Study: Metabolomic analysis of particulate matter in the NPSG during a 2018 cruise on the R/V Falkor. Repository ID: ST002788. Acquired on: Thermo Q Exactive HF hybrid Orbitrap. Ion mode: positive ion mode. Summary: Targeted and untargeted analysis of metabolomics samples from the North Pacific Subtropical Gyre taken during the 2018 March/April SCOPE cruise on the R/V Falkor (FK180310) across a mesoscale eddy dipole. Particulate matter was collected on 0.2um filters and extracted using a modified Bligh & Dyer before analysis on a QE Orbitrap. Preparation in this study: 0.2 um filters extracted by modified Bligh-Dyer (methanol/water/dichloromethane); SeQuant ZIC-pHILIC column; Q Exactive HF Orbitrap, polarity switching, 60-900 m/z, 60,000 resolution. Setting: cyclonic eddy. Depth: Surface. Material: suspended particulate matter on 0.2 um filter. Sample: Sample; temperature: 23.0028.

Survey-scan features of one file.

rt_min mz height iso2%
5.15 390.249 6.3e4 -
5.17 93.041 8.9e4 -
5.18 163.033 8.4e4 -
5.18 267.088 7.8e4 -
5.20 215.064 2.2e5 -
5.20 227.295 1.3e5 -
5.21 242.075 1.2e5 -
5.21 522.415 9.7e4 -
5.21 60.077 7.8e4 -
5.23 76.051 1.0e5 -
5.24 76.125 2.1e5 -
5.24 78.083 1.8e5 -
5.24 76.028 1.5e5 -
5.24 151.242 1.3e5 -
5.24 299.046 1.0e5 -
5.26 374.114 1.5e5 -
5.26 178.123 7.7e4 -
5.27 84.064 1.0e5 -
5.27 108.081 4.5e4 -
5.29 237.181 1.9e5 -
5.29 238.738 5.9e4 -
5.30 332.170 5.9e4 -
5.32 177.127 8.6e4 -
5.32 463.140 8.3e4 -
5.33 713.027 1.6e5 -
5.36 352.197 1.3e5 -
5.36 247.167 6.4e4 -
5.36 272.186 6.1e4 -
5.36 229.107 5.1e4 -
5.38 130.159 2.2e5 -
5.38 233.089 1.7e5 -
5.38 116.052 1.6e5 -
5.38 95.024 1.6e5 -
5.38 280.175 9.2e4 -
5.38 113.054 7.3e4 -
5.38 228.092 6.4e4 -
5.38 228.159 5.9e4 -
5.38 443.225 5.4e4 -
5.39 181.155 1.0e5 -
5.39 134.033 1.0e5 -
5.39 358.880 6.0e4 -
5.39 136.022 5.7e4 -
5.39 225.149 5.3e4 -
5.41 119.086 1.4e5 -
5.41 147.048 1.3e5 -
5.41 302.160 1.0e5 -
5.41 189.123 8.4e4 -
5.41 345.190 6.7e4 -
5.41 319.195 6.2e4 -
5.41 161.096 5.9e4 -
5.41 336.238 4.8e4 -
5.42 384.109 3.1e5 -
5.42 206.046 7.1e4 -
5.42 182.118 6.3e4 -
5.44 213.099 1.0e5 -
5.44 316.175 9.7e4 -
5.44 309.041 9.5e4 -
5.44 366.212 8.8e4 -
5.44 94.066 8.3e4 -
5.44 241.106 8.0e4 -
5.44 209.154 7.6e4 -
5.44 357.098 7.0e4 -
5.44 127.087 6.7e4 -
5.44 156.102 6.4e4 -
5.44 331.175 5.5e4 -
5.44 323.147 4.8e4 -
5.45 450.270 8.8e4 -
5.45 251.164 7.0e4 -
5.45 113.096 6.7e4 -
5.45 88.113 6.3e4 -
5.45 315.143 5.7e4 -
5.45 285.030 5.4e4 -
5.45 275.149 5.3e4 -
5.47 95.050 1.1e5 -
5.47 168.102 8.9e4 -
5.47 346.186 8.5e4 -
5.47 387.200 8.3e4 -
5.47 196.097 6.9e4 -
5.47 257.083 6.4e4 -
5.47 289.165 5.8e4 -
5.47 70.066 5.6e4 -
5.47 434.239 5.2e4 -
5.47 100.937 5.2e4 -
5.47 84.012 5.2e4 -
5.48 350.217 2.1e5 -
5.48 155.070 1.6e5 -
5.48 250.129 1.2e5 -
5.48 87.092 1.0e5 -
5.48 266.223 9.7e4 -
5.48 171.065 9.6e4 -
5.48 431.003 9.4e4 -
5.48 123.092 9.3e4 -
5.48 131.070 9.1e4 -
5.48 163.112 8.4e4 -
5.48 295.153 8.1e4 -
5.48 225.123 8.1e4 -
5.48 245.139 8.0e4 -
5.48 390.249 7.9e4 -
5.48 410.239 7.8e4 -
5.48 259.154 7.8e4 -
5.48 177.091 7.3e4 -
5.48 152.082 7.3e4 -
5.48 213.123 6.3e4 -
5.48 269.035 5.8e4 -
5.48 339.141 5.3e4 -
5.50 183.016 1.4e5 -
5.50 195.102 1.4e5 -
5.50 301.164 1.3e5 -
5.50 360.238 1.3e5 -
5.50 241.155 1.0e5 -
5.50 280.175 9.4e4 -
5.50 165.114 9.1e4 -
5.50 215.164 9.1e4 -
5.50 360.202 9.0e4 -
5.50 196.133 8.9e4 -
5.50 169.134 8.8e4 -
5.50 183.138 8.8e4 -
5.50 273.170 7.7e4 -
5.50 114.055 7.4e4 -
5.50 166.098 7.2e4 -
5.50 157.170 5.9e4 -
5.50 325.201 5.8e4 -
5.50 287.185 4.9e4 -
5.51 415.140 2.4e5 -
5.51 313.996 1.5e5 -
5.51 320.171 1.1e5 -
5.51 299.148 1.1e5 -
5.51 152.107 1.0e5 -
5.51 154.086 9.7e4 -
5.51 98.069 9.7e4 -
5.51 325.163 9.4e4 -
5.51 335.189 8.9e4 -
5.51 231.123 8.0e4 -
5.51 225.208 7.7e4 -
5.51 226.180 6.8e4 -
5.51 348.238 6.5e4 -
5.51 243.159 6.4e4 -
5.53 125.082 1.5e5 -
5.53 131.118 1.4e5 -
5.53 135.081 1.2e5 -
5.53 297.169 1.1e5 -
5.53 287.148 9.5e4 -
5.53 338.217 9.2e4 -
5.53 330.191 7.7e4 -
5.53 183.076 7.3e4 -
5.53 359.168 6.9e4 -
5.53 286.165 6.6e4 -
5.53 292.139 6.3e4 -
5.53 336.326 4.7e4 -
5.54 72.081 3.0e5 -
5.54 429.005 2.6e5 -
5.54 77.083 1.6e5 -
5.54 394.244 1.5e5 -
5.54 316.212 1.4e5 -
5.54 185.081 1.3e5 -
5.54 237.148 1.2e5 -
5.54 111.056 9.1e4 -
5.54 145.985 9.1e4 -
5.54 158.154 9.1e4 -
5.54 381.189 9.1e4 -
5.54 408.259 8.9e4 -
5.54 251.127 8.9e4 -
5.54 306.155 8.5e4 -
5.54 383.205 8.4e4 -
5.54 187.097 8.0e4 -
5.54 207.124 7.5e4 -
5.54 376.196 6.8e4 -
5.54 239.089 6.5e4 -
5.54 381.230 6.5e4 -
5.54 101.080 6.4e4 -
5.56 167.070 1.6e5 -
5.56 110.060 1.4e5 -
5.56 129.102 1.3e5 -
5.56 166.086 1.1e5 -
5.56 169.122 1.0e5 -
5.56 228.159 9.7e4 -
5.56 126.066 9.4e4 -
5.56 218.139 8.2e4 -
5.56 242.150 7.9e4 -
5.56 114.559 7.7e4 -
5.56 192.102 7.5e4 -
5.56 313.126 7.3e4 -
5.57 251.991 1.2e5 -
5.57 214.144 9.8e4 -
5.57 318.228 9.6e4 -
5.57 239.164 8.8e4 -
5.59 86.097 3.2e5 -
5.59 350.181 1.1e5 -
5.59 390.212 1.0e5 -
5.59 301.126 1.0e5 -
5.59 197.154 8.0e4 -
5.59 448.254 7.5e4 -
5.59 60.082 7.0e4 -
5.59 98.060 5.8e4 -
5.60 127.075 2.3e5 -
5.60 146.082 1.5e5 -
5.60 244.155 1.5e5 -
5.60 201.112 1.5e5 -
5.60 294.191 1.1e5 -
5.60 272.149 9.9e4 -
5.60 213.099 8.9e4 -
5.60 253.180 8.7e4 -
5.60 310.186 8.6e4 -
5.60 225.149 7.7e4 -
5.60 198.149 7.6e4 -
5.62 118.020 3.0e5 -
5.62 290.196 1.5e5 -
5.62 343.173 1.3e5 -
5.62 329.195 1.2e5 -
5.62 99.056 1.2e5 -
5.62 414.989 1.2e5 -
5.62 81.071 1.1e5 -
5.62 151.123 1.1e5 -
5.62 273.133 9.4e4 -
5.62 165.127 8.5e4 -
5.62 434.275 8.2e4 -
5.63 110.072 2.0e5 -
5.63 123.117 1.7e5 -
5.63 352.233 1.2e5 -
5.63 315.180 9.0e4 -
5.63 358.222 8.9e4 -
5.65 166.046 1.5e5 -
5.66 199.169 3.2e5 -
5.66 385.183 1.3e5 -
5.66 267.121 1.2e5 -
5.66 420.259 1.1e5 -
5.66 418.244 8.0e4 -
5.68 298.091 2.1e5 -
5.68 123.103 1.9e5 -
5.68 302.196 1.6e5 -
5.68 210.160 1.3e5 -
5.68 378.249 1.1e5 -
5.68 63.064 1.0e5 -
5.68 95.050 1.0e5 -
5.68 180.061 1.0e5 -
5.68 304.212 9.1e4 -
5.68 224.128 8.5e4 -
5.69 235.913 2.6e5 -
5.69 118.137 1.6e5 -
5.69 369.189 1.4e5 -
5.69 313.163 1.4e5 -
5.69 199.093 1.1e5 -
5.69 232.154 9.4e4 -
5.69 261.133 8.1e4 -
5.71 227.292 1.6e5 -
5.71 153.055 1.5e5 -
5.71 91.030 1.2e5 -
5.71 102.034 1.0e5 -
5.72 118.018 3.3e5 -
5.72 117.967 2.4e5 -
5.72 274.165 2.0e5 -
5.72 102.056 1.6e5 -
5.72 443.136 1.4e5 -
5.72 390.248 1.1e5 -
5.72 399.199 9.8e4 -
5.72 231.116 8.1e4 -
5.72 71.050 6.7e4 -
5.75 227.288 1.7e5 -
5.75 241.179 1.5e5 -
5.75 69.045 1.3e5 -
5.75 269.175 1.3e5 -
5.75 263.161 1.1e5 -
5.75 100.113 9.2e4 -
5.75 101.080 8.7e4 -
5.77 311.147 1.5e5 -
5.77 360.201 9.4e4 -
5.78 387.200 1.0e5 -
5.78 210.113 9.1e4 -
5.78 300.180 8.5e4 -
5.78 438.270 8.4e4 -
5.80 332.207 1.7e5 -
5.80 270.092 1.5e5 -
5.80 290.196 1.4e5 -
5.80 242.139 1.2e5 -
5.80 302.160 1.1e5 -
5.80 385.221 6.3e4 -
5.80 227.089 5.9e4 -
5.81 125.082 1.9e5 -
5.81 151.087 1.6e5 -
5.81 285.132 1.6e5 -
5.81 214.144 8.9e4 -
5.81 274.201 7.6e4 -
5.81 313.143 7.5e4 -
5.83 127.075 2.4e5 -
5.83 118.123 2.2e5 -
5.83 406.244 1.5e5 -
5.83 129.091 1.3e5 -
5.83 327.179 1.3e5 -
5.83 338.217 1.1e5 -
5.83 315.143 7.1e4 -
5.83 319.195 6.5e4 -
5.84 320.170 1.5e5 -
5.84 341.196 1.3e5 -
5.84 196.133 1.1e5 -
5.84 177.091 9.0e4 -
5.84 450.270 8.5e4 -
5.86 97.076 2.9e5 -
5.86 127.086 2.8e5 -
5.86 113.071 2.7e5 -
5.86 329.157 2.5e5 -
5.86 99.056 2.3e5 -
5.86 126.066 2.2e5 -
5.86 364.233 2.1e5 -
5.86 276.181 2.1e5 -
5.86 181.170 2.1e5 -
5.86 309.041 2.0e5 -
5.86 292.908 2.0e5 -
5.86 283.115 1.9e5 -
5.86 140.082 1.9e5 -
5.86 101.108 1.8e5 -
5.86 313.052 1.6e5 -
5.86 209.117 1.6e5 -
5.86 297.131 1.6e5 -
5.86 267.121 1.6e5 -
5.86 327.142 1.5e5 -
5.86 218.139 1.5e5 -
5.86 274.274 1.2e5 -
5.86 281.137 1.2e5 -
5.86 332.170 1.1e5 -
5.86 165.114 1.1e5 -
5.86 83.050 9.8e4 -
5.86 247.167 9.7e4 -
5.86 280.176 9.5e4 -
5.86 355.174 8.2e4 -
5.86 295.190 8.1e4 -
5.86 223.096 6.5e4 -
5.86 222.149 6.1e4 -
5.87 246.134 1.1e5 -
5.87 418.244 9.6e4 -
5.87 309.169 8.3e4 -
5.87 434.239 8.1e4 -
5.87 420.223 6.7e4 -
5.89 306.191 2.8e5 -
5.89 150.059 2.7e5 -
5.89 307.044 2.4e5 -
5.89 118.182 2.3e5 -
5.89 127.075 2.3e5 -
5.89 364.197 1.4e5 -
5.89 301.165 1.3e5 -
5.89 306.155 1.0e5 -
5.89 186.039 9.4e4 -
5.89 84.045 7.1e4 -
5.90 276.144 2.4e5 -
5.90 301.126 1.1e5 -
5.90 286.165 8.4e4 -
5.90 432.259 8.4e4 -
5.92 207.138 9.0e4 -
5.92 107.072 7.8e4 -
5.92 226.144 7.6e4 -
5.93 149.096 1.3e5 -
5.95 292.175 3.0e5 -
5.95 262.165 2.9e5 -
5.95 136.051 2.5e5 -
5.95 212.128 2.0e5 -
5.95 285.170 1.8e5 -
5.95 257.138 1.6e5 -
5.95 230.139 1.6e5 -
5.95 237.148 1.3e5 -
5.95 334.223 1.2e5 -
5.95 374.217 9.7e4 -
5.95 285.030 9.3e4 -
5.95 154.123 8.6e4 -
5.95 166.098 8.5e4 -
5.95 224.128 8.3e4 -
5.95 149.133 8.3e4 -
5.95 401.216 6.3e4 -
5.95 381.230 6.2e4 -
5.95 338.181 5.9e4 -
5.96 292.074 2.7e5 -
5.96 322.186 2.6e5 -
5.96 197.117 2.6e5 -
5.96 304.176 2.3e5 -
5.96 288.181 2.1e5 -
5.96 324.202 2.1e5 -
5.96 164.057 2.0e5 -
5.96 376.233 2.0e5 -
5.96 260.149 1.6e5 -
5.96 222.134 1.3e5 -
5.96 121.065 1.3e5 -
5.96 299.148 1.3e5 -
5.96 368.228 1.2e5 -
5.96 269.035 1.1e5 -
5.96 352.233 1.1e5 -
5.96 424.254 1.0e5 -
5.96 241.154 9.9e4 -
5.96 152.107 9.8e4 -
5.96 228.131 8.2e4 -
5.96 273.170 7.8e4 -
5.96 318.155 7.1e4 -
5.96 152.128 6.7e4 -
5.96 367.094 5.9e4 -
5.98 318.191 3.2e5 -
5.98 124.084 2.6e5 -
5.98 233.915 2.3e5 -
5.98 343.173 1.4e5 -
5.98 366.213 1.3e5 -
5.98 294.191 1.2e5 -
5.98 292.139 1.1e5 -
5.98 394.244 1.0e5 -
5.98 179.143 9.1e4 -
